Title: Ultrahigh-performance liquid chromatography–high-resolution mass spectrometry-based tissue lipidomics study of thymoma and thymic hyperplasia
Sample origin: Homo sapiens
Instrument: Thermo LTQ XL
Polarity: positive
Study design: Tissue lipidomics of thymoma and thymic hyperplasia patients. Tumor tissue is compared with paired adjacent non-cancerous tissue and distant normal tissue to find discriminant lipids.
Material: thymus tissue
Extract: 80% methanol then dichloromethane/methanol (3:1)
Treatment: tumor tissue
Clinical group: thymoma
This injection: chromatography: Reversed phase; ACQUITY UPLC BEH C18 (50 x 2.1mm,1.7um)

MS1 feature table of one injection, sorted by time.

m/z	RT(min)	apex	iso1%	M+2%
750.658	15.77	2.5e4	43	-
251.143	15.77	1.1e4	-	-
878.778	15.77	1.0e4	55	-
850.746	15.77	6.2e3	-	-
101.979	15.77	5.1e3	-	-
1081.819	15.77	4.9e3	-	-
272.937	15.77	4.3e3	-	-
852.763	15.77	4.1e3	-	-
840.704	15.79	1.1e4	63	-
868.737	15.79	9.7e3	51	-
932.823	15.79	7.5e3	-	-
777.677	15.79	6.2e3	-	-
118.122	15.79	5.0e3	-	-
1054.800	15.81	9.5e3	55	-
893.716	15.81	9.1e3	-	-
905.797	15.81	8.1e3	-	-
968.825	15.81	6.8e3	97	-
652.657	15.81	6.6e3	36	-
832.713	15.81	5.1e3	-	-
907.809	15.81	4.6e3	-	-
128.070	15.81	4.5e3	-	-
802.688	15.83	9.4e3	50	-
858.728	15.83	6.9e3	-	-
905.897	15.83	6.5e3	77	-
919.733	15.83	5.5e3	-	-
664.658	15.83	5.4e3	60	-
892.737	15.84	2.1e4	67	-
949.339	15.84	1.5e4	75	49
144.101	15.84	1.5e4	-	-
117.146	15.86	7.5e4	-	-
948.339	15.86	1.6e4	-	-
920.766	15.86	1.5e4	80	-
936.819	15.86	1.5e4	-	-
904.793	15.86	1.2e4	-	-
236.112	15.86	4.8e3	-	-
1105.303	15.89	3.0e4	83	71
120.372	15.89	1.9e4	-	-
120.260	15.89	1.8e4	-	-
117.701	15.89	1.6e4	-	-
866.778	15.89	1.5e4	-	-
1096.317	15.89	1.2e4	103	58
1111.356	15.89	1.2e4	60	41
1095.318	15.89	7.4e3	-	-
794.803	15.89	5.9e3	-	-
1058.333	15.89	5.7e3	-	-
1056.191	15.89	5.1e3	-	-
1055.177	15.89	4.7e3	-	-
263.827	15.89	4.5e3	-	-
264.077	15.89	4.3e3	-	-
630.616	15.91	9.6e3	-	-
1110.355	15.91	8.1e3	-	-
100.075	15.91	5.7e3	-	-
1056.207	15.91	5.5e3	-	-
1056.391	15.91	5.3e3	-	-
910.803	15.91	4.3e3	-	-
263.577	15.91	4.1e3	-	-
712.643	15.93	6.6e4	32	9
861.871	15.93	4.0e4	43	-
741.677	15.93	1.9e4	-	-
776.673	15.93	1.6e4	-	-
196.821	15.93	1.2e4	-	-
937.822	15.93	1.2e4	34	-
198.702	15.93	7.1e3	-	-
429.322	15.93	4.4e3	-	-
743.614	15.94	8.9e3	52	-
897.750	15.94	4.8e3	-	-
898.752	15.94	4.6e3	-	-
769.628	15.96	9.8e3	49	-
930.809	15.96	9.7e3	62	-
378.999	15.96	9.5e3	-	-
325.219	15.96	7.8e3	-	-
834.715	15.96	6.4e3	62	-
116.143	15.98	5.8e4	-	-
893.797	15.98	3.7e4	-	-
866.721	15.98	8.5e3	51	64
114.065	15.99	6.9e3	-	-
795.644	15.99	6.6e3	-	-
631.619	15.99	4.8e3	-	-
972.856	15.99	4.6e3	87	-
923.768	15.99	4.1e3	-	-
867.781	16.01	8.5e3	-	-
892.794	16.03	7.1e4	-	-
920.825	16.03	6.6e4	51	11
221.060	16.03	3.7e4	-	-
918.752	16.03	1.1e4	-	-
821.659	16.03	6.4e3	55	-
198.708	16.03	5.3e3	-	-
946.840	16.04	4.9e4	57	16
727.662	16.04	8.9e3	36	-
880.793	16.04	4.4e3	67	-
944.825	16.08	6.5e4	-	-
588.606	16.08	3.4e4	30	-
693.720	16.08	8.4e3	56	-
678.673	16.08	7.3e3	49	-
919.754	16.08	6.5e3	-	-
847.675	16.08	5.1e3	69	-
605.631	16.08	5.0e3	56	-
921.752	16.08	5.0e3	57	-
1061.823	16.08	4.9e3	98	-
818.701	16.08	4.6e3	-	-
103.130	16.09	3.3e4	-	-
726.658	16.09	2.2e4	-	-
906.808	16.09	1.0e4	50	-
933.827	16.09	7.1e3	73	-
757.631	16.09	6.3e3	-	-
710.663	16.09	4.3e3	-	-
752.675	16.11	7.6e4	39	4
324.216	16.11	6.2e4	-	-
782.709	16.11	5.2e3	-	-
880.716	16.13	2.8e4	52	12
908.746	16.13	1.5e4	75	-
808.725	16.13	7.8e3	-	-
856.720	16.13	7.0e3	46	-
198.705	16.13	6.2e3	-	-
1108.848	16.13	5.2e3	57	-
250.971	16.13	5.1e3	-	-
1082.832	16.14	1.8e4	64	17
102.533	16.14	1.2e4	-	-
1024.357	16.14	1.1e4	41	27
912.761	16.14	4.8e3	77	-
240.180	16.14	4.7e3	-	-
944.766	16.16	1.2e4	68	-
899.706	16.16	1.2e4	59	17
886.745	16.16	9.4e3	49	-
972.797	16.16	6.7e3	84	52
1180.323	16.18	1.8e4	86	72
1179.321	16.18	1.5e4	-	-
1129.379	16.18	1.1e4	80	48
196.817	16.18	1.0e4	-	-
125.925	16.18	1.0e4	-	-
1185.376	16.18	9.8e3	80	43
1184.374	16.18	6.5e3	-	-
128.485	16.18	6.1e3	-	-
151.061	16.18	5.8e3	-	-
915.680	16.18	5.1e3	62	-
1169.339	16.18	5.0e3	-	-
338.341	16.18	4.8e3	-	-
776.746	16.18	4.6e3	-	-
779.693	16.19	4.0e4	10	-
858.752	16.19	2.1e4	-	-
1130.370	16.19	1.1e4	48	-
1022.357	16.19	1.0e4	101	-
802.762	16.19	9.7e3	68	-
1170.339	16.19	8.3e3	104	76
171.185	16.19	7.3e3	-	-
925.791	16.19	5.5e3	-	-
783.645	16.19	5.2e3	-	-
152.070	16.19	4.2e3	-	-
830.721	16.21	2.6e4	49	-
847.819	16.21	8.0e3	-	-
884.751	16.21	5.8e3	44	-
464.372	16.21	5.2e3	-	-
416.371	16.21	4.6e3	-	-
834.739	16.21	4.2e3	61	-
910.769	16.21	4.2e3	-	-
894.809	16.23	1.7e4	74	26
922.840	16.23	1.4e4	61	-
873.691	16.23	5.4e3	-	-
856.736	16.24	2.3e4	59	-
898.772	16.24	1.4e4	-	-
948.856	16.24	1.3e4	77	-
859.754	16.24	1.1e4	-	-
388.341	16.24	4.9e3	-	-
804.705	16.26	5.6e4	52	4
884.768	16.26	1.2e4	-	-
910.784	16.26	9.4e3	76	-
112.075	16.26	4.6e3	-	-
882.751	16.28	1.6e4	57	-
889.901	16.28	6.4e3	54	-
870.732	16.28	6.0e3	-	-
771.645	16.30	1.2e4	49	-
231.116	16.30	9.1e3	-	-
836.730	16.30	7.9e3	54	-
787.618	16.30	4.2e3	-	-
921.771	16.31	6.1e4	-	-
948.798	16.31	3.8e4	62	24
797.660	16.33	1.8e4	43	-
839.649	16.33	8.2e3	52	-
228.989	16.33	4.9e3	-	-
1115.870	16.33	4.6e3	-	-
875.790	16.33	4.5e3	77	-
318.942	16.33	4.4e3	-	-
849.776	16.33	4.3e3	-	-
823.675	16.35	1.9e4	81	-
198.701	16.35	7.2e3	-	-
813.633	16.35	6.8e3	62	-
922.763	16.35	6.0e3	-	-
119.089	16.35	5.5e3	-	-
794.794	16.35	4.1e3	-	-
865.665	16.36	9.9e3	47	-
849.691	16.38	2.6e4	44	25
870.710	16.38	8.3e3	-	-
896.815	16.40	1.4e4	-	-
870.798	16.40	1.1e4	-	-
896.723	16.40	8.7e3	-	-
724.678	16.40	4.2e3	-	-
133.706	16.41	6.8e4	21	-
133.595	16.41	5.6e4	-	-
133.928	16.41	4.5e4	-	-
102.869	16.41	3.4e4	-	-
